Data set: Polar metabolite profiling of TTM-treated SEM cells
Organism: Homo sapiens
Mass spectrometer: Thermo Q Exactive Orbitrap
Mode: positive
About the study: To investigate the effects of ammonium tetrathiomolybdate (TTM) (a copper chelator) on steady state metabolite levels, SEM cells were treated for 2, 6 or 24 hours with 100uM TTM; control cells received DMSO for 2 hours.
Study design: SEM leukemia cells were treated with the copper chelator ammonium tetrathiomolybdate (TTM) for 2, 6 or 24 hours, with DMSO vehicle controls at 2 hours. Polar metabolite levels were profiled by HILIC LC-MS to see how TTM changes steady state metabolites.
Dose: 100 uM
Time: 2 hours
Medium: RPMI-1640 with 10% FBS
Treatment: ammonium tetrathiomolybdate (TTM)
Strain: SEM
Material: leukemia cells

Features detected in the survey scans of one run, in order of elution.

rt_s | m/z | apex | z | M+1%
1113 | 707.813 | 7.3e5 | - | -
1113 | 541.821 | 7.0e5 | - | -
1113 | 685.831 | 6.7e5 | - | -
1113 | 811.805 | 6.3e5 | - | -
1113 | 950.741 | 5.9e5 | - | -
1113 | 519.840 | 4.2e5 | - | -
1113 | 740.786 | 3.7e5 | - | -
1113 | 728.324 | 2.1e5 | - | -
1113 | 448.863 | 2.0e5 | - | -
1113 | 91.727 | 1.2e5 | - | -
1113 | 70.315 | 1.2e5 | - | -
1113 | 70.316 | 1.1e5 | - | -
1114 | 665.822 | 6.4e5 | 2 | 41
1114 | 954.687 | 5.7e5 | - | -
1114 | 656.804 | 5.5e5 | - | -
1114 | 612.839 | 5.4e5 | - | -
1114 | 342.898 | 4.9e5 | - | -
1114 | 990.760 | 4.6e5 | - | -
1114 | 358.919 | 4.6e5 | - | -
1114 | 105.043 | 3.8e5 | - | -
1114 | 709.786 | 3.5e5 | - | -
1114 | 815.750 | 3.4e5 | - | -
1114 | 842.803 | 3.2e5 | - | -
1114 | 835.759 | 3.0e5 | - | -
1114 | 792.297 | 2.9e5 | 2 | 96
1114 | 169.980 | 2.8e5 | - | -
1114 | 142.967 | 2.4e5 | - | -
1114 | 442.902 | 2.3e5 | - | -
1114 | 70.754 | 1.7e5 | - | -
1114 | 112.087 | 1.6e5 | - | -
1114 | 127.264 | 1.6e5 | - | -
1114 | 136.022 | 1.5e5 | - | -
1114 | 77.643 | 1.5e5 | - | -
1114 | 70.753 | 1.5e5 | - | -
1114 | 77.642 | 1.1e5 | - | -
1114 | 91.421 | 9.9e4 | - | -
1116 | 968.779 | 7.5e5 | - | -
1116 | 791.795 | 7.3e5 | 1 | 38
1116 | 581.839 | 7.2e5 | - | -
1116 | 778.832 | 6.9e5 | - | -
1116 | 749.803 | 6.7e5 | - | -
1116 | 875.778 | 6.3e5 | - | -
1116 | 316.922 | 5.0e5 | - | -
1116 | 106.972 | 4.6e5 | - | -
1116 | 937.778 | 4.5e5 | - | -
1116 | 603.821 | 4.4e5 | - | -
1116 | 554.816 | 4.2e5 | - | -
1116 | 762.767 | 4.1e5 | - | -
1116 | 583.812 | 3.6e5 | - | -
1116 | 674.839 | 3.1e5 | - | -
1116 | 236.934 | 2.9e5 | - | -
1116 | 907.279 | 2.5e5 | - | -
1116 | 919.741 | 2.3e5 | - | -
1116 | 435.856 | 2.2e5 | - | -
1116 | 686.332 | 2.2e5 | - | -
1116 | 877.750 | 2.2e5 | - | -
1116 | 697.324 | 1.9e5 | - | -
1116 | 805.762 | 1.8e5 | - | -
1116 | 72.757 | 1.6e5 | - | -
1116 | 75.200 | 1.5e5 | - | -
1116 | 256.059 | 1.5e5 | - | -
1116 | 316.907 | 1.3e5 | - | -
1117 | 853.796 | 7.1e5 | - | -
1117 | 802.786 | 6.6e5 | - | -
1117 | 917.769 | 6.3e5 | - | -
1117 | 813.777 | 5.5e5 | - | -
1117 | 561.830 | 4.6e5 | - | -
1117 | 526.833 | 4.1e5 | - | -
1117 | 426.869 | 3.8e5 | - | -
1117 | 82.027 | 3.7e5 | - | -
1117 | 793.768 | 3.5e5 | - | -
1117 | 539.848 | 3.4e5 | - | -
1117 | 250.949 | 3.0e5 | - | -
1117 | 601.849 | 2.7e5 | - | -
1117 | 572.806 | 2.4e5 | - | -
1117 | 102.975 | 2.0e5 | - | -
1117 | 708.314 | 1.6e5 | - | -
1117 | 317.194 | 1.6e5 | - | -
1117 | 634.850 | 1.5e5 | - | -
1117 | 357.909 | 1.4e5 | - | -
1118 | 864.787 | 7.2e5 | - | -
1118 | 605.794 | 5.6e5 | - | -
1118 | 886.768 | 5.2e5 | - | -
1118 | 643.840 | 4.5e5 | - | -
1118 | 895.787 | 4.4e5 | - | -
1118 | 932.705 | 4.1e5 | - | -
1118 | 128.942 | 4.1e5 | - | -
1118 | 948.768 | 3.9e5 | - | -
1118 | 215.126 | 3.7e5 | - | -
1118 | 234.902 | 3.4e5 | - | -
1118 | 194.115 | 3.3e5 | - | -
1118 | 862.813 | 3.1e5 | - | -
1118 | 340.866 | 3.0e5 | - | -
1118 | 510.852 | 2.9e5 | - | -
1118 | 939.751 | 2.3e5 | - | -
1118 | 678.816 | 2.1e5 | - | -
1118 | 209.973 | 1.8e5 | - | -
1118 | 823.298 | 1.8e5 | - | -
1118 | 72.758 | 1.6e5 | - | -
1118 | 252.026 | 1.4e5 | - | -
1118 | 761.296 | 1.3e5 | - | -
1118 | 73.196 | 1.2e5 | - | -
1118 | 79.647 | 1.1e5 | - | -
1118 | 79.646 | 9.3e4 | - | -
1119 | 128.962 | 7.9e5 | - | -
1119 | 212.033 | 6.7e5 | - | -
1119 | 634.821 | 5.8e5 | - | -
1119 | 897.759 | 3.8e5 | - | -
1119 | 315.937 | 3.5e5 | - | -
1119 | 128.971 | 3.3e5 | - | -
1119 | 907.780 | 2.9e5 | - | -
1119 | 783.779 | 2.6e5 | - | -
1119 | 528.855 | 2.5e5 | - | -
1119 | 750.305 | 2.5e5 | - | -
1119 | 514.835 | 2.4e5 | - | -
1119 | 739.315 | 2.2e5 | - | -
1119 | 770.314 | 2.0e5 | - | -
1119 | 111.056 | 2.0e5 | - | -
1119 | 773.758 | 1.6e5 | - | -
1119 | 130.677 | 1.5e5 | - | -
1119 | 234.896 | 1.3e5 | - | -
1120 | 302.906 | 6.9e5 | - | -
1120 | 550.840 | 5.5e5 | - | -
1120 | 645.812 | 5.0e5 | - | -
1120 | 751.776 | 4.4e5 | - | -
1120 | 499.829 | 4.3e5 | - | -
1120 | 168.954 | 2.7e5 | - | -
1120 | 678.784 | 2.2e5 | - | -
1120 | 719.305 | 1.9e5 | - | -
1120 | 497.857 | 1.8e5 | - | -
1120 | 292.877 | 1.8e5 | - | -
1120 | 123.056 | 1.6e5 | - | -
1120 | 90.977 | 1.3e5 | - | -
1121 | 729.795 | 6.5e5 | - | -
1121 | 687.803 | 6.0e5 | - | -
1121 | 89.108 | 5.2e5 | - | -
1121 | 128.944 | 4.8e5 | - | -
1121 | 633.852 | 3.3e5 | - | -
1121 | 946.795 | 2.3e5 | - | -
1121 | 462.879 | 1.8e5 | - | -
1121 | 117.139 | 1.6e5 | - | -
1122 | 315.179 | 1.4e5 | - | -
1122 | 210.197 | 1.4e5 | - | -
1122 | 308.886 | 9.2e4 | - | -
1124 | 175.119 | 1.9e5 | - | -
1124 | 315.907 | 1.8e5 | - | -
1124 | 112.095 | 1.0e5 | - | -
1124 | 112.112 | 8.9e4 | - | -
1125 | 128.967 | 1.7e5 | - | -
1125 | 700.800 | 1.4e5 | - | -
1125 | 149.060 | 1.3e5 | - | -
1125 | 163.133 | 1.2e5 | - | -
1125 | 128.928 | 8.6e4 | - | -
1126 | 202.181 | 7.5e5 | - | -
1126 | 162.009 | 4.0e5 | - | -
1126 | 173.079 | 3.1e5 | - | -
1126 | 140.972 | 3.0e5 | - | -
1126 | 180.964 | 3.0e5 | - | -
1126 | 259.152 | 3.0e5 | - | -
1126 | 186.945 | 2.5e5 | - | -
1126 | 299.184 | 1.9e5 | - | -
1126 | 226.937 | 1.7e5 | - | -
1126 | 164.007 | 1.4e5 | - | -
1126 | 123.100 | 1.4e5 | - | -
1126 | 150.128 | 1.4e5 | - | -
1126 | 84.911 | 1.4e5 | - | -
1126 | 144.102 | 1.3e5 | - | -
1126 | 199.170 | 1.2e5 | - | -
1126 | 331.003 | 1.2e5 | - | -
1126 | 205.087 | 1.0e5 | - | -
1126 | 235.081 | 8.8e4 | - | -
1126 | 164.144 | 8.7e4 | - | -
1127 | 128.963 | 3.5e5 | - | -
1127 | 271.152 | 1.6e5 | - | -
1127 | 405.201 | 1.3e5 | - | -
1127 | 128.967 | 1.2e5 | - | -
1127 | 100.076 | 1.2e5 | - | -
1127 | 128.144 | 1.0e5 | - | -
1127 | 426.292 | 9.2e4 | - | -
1129 | 261.121 | 1.2e5 | - | -
1129 | 202.069 | 1.1e5 | - | -
1132 | 128.943 | 1.6e5 | - | -
1132 | 102.055 | 1.1e5 | - | -
1132 | 757.790 | 1.1e5 | - | -
1132 | 358.881 | 1.0e5 | - | -
1132 | 123.081 | 9.0e4 | - | -
1133 | 313.144 | 1.2e5 | - | -
1133 | 244.191 | 9.1e4 | - | -
1133 | 144.139 | 8.7e4 | - | -
1133 | 841.773 | 8.7e4 | - | -
1133 | 304.249 | 8.5e4 | - | -
1134 | 732.806 | 1.2e5 | - | -
1134 | 202.922 | 1.2e5 | - | -
1134 | 820.734 | 1.2e5 | - | -
1134 | 116.107 | 1.2e5 | - | -
1134 | 181.034 | 1.1e5 | - | -
1134 | 149.118 | 9.2e4 | - | -
1134 | 726.792 | 8.8e4 | - | -
1134 | 178.160 | 8.0e4 | - | -
1134 | 166.098 | 7.8e4 | - | -
